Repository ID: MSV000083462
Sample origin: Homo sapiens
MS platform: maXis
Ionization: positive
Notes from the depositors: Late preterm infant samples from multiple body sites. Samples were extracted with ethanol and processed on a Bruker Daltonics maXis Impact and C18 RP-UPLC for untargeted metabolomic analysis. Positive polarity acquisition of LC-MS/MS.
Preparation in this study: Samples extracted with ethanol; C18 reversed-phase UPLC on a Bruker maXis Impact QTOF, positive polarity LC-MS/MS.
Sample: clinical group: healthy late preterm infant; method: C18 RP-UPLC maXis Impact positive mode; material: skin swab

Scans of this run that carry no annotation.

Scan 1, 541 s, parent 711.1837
strong (>30%): 709.474
medium (5-30%): 108.089 115.077 117.094 166.130 175.137 233.183 323.088 357.267 365.143 366.144 401.295 445.322 708.478

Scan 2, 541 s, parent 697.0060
strong (>30%): 117.093 384.329 401.358 665.607
medium (5-30%): 233.178 313.200 355.301 389.256 447.296 505.336 506.340 563.381 564.386 621.429

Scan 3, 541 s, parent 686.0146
strong (>30%): 115.078 117.093 157.123 175.136 186.124 331.215 337.109 387.239 389.258 447.298 505.341 563.382 621.424 679.471

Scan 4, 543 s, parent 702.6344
strong (>30%): 384.331 699.484 699.986 700.488
medium (5-30%): 365.142 385.336 401.359 402.364 665.604 666.611 698.979 700.990
weak (<5%): 117.092 355.306

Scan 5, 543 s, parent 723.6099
strong (>30%): 723.609
medium (5-30%): 175.132 233.180 337.104 365.145 409.272 438.293 438.800 447.298 467.323 496.334 720.489 721.490

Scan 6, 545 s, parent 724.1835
strong (>30%): 117.095 323.088 351.230 380.253 389.251 401.288 409.270 409.784 415.307 438.293 496.336 496.829 505.347 721.468

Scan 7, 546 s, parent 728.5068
strong (>30%): 725.503 725.841 726.176 726.503 728.505
medium (5-30%): 724.976 725.992 726.841
weak (<5%): 621.428 724.622 725.654

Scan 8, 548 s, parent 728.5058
strong (>30%): 725.502 725.836 728.507
medium (5-30%): 724.976 726.174 726.508 726.849
weak (<5%): 117.093 186.125 447.295 505.336 563.395 679.468 725.614

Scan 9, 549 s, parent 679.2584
strong (>30%): 337.108 365.141
medium (5-30%): 338.111 366.146 381.388 645.637 677.445

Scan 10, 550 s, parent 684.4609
strong (>30%): 684.460
medium (5-30%): 115.076 338.110 366.141 367.146 381.391 382.392 645.639 646.642 680.949 681.470
weak (<5%): 364.363 365.145 661.950

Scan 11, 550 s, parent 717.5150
strong (>30%): 117.093 175.135 389.255 447.299 505.340 563.384 621.427 679.470
medium (5-30%): 157.105 186.126 331.214 409.274 467.316 496.336

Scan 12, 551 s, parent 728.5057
strong (>30%): 728.506
medium (5-30%): 725.503 725.837 726.174 726.511
weak (<5%): 117.091 175.137 389.255 447.297 505.344 563.382 621.421 724.971 726.842
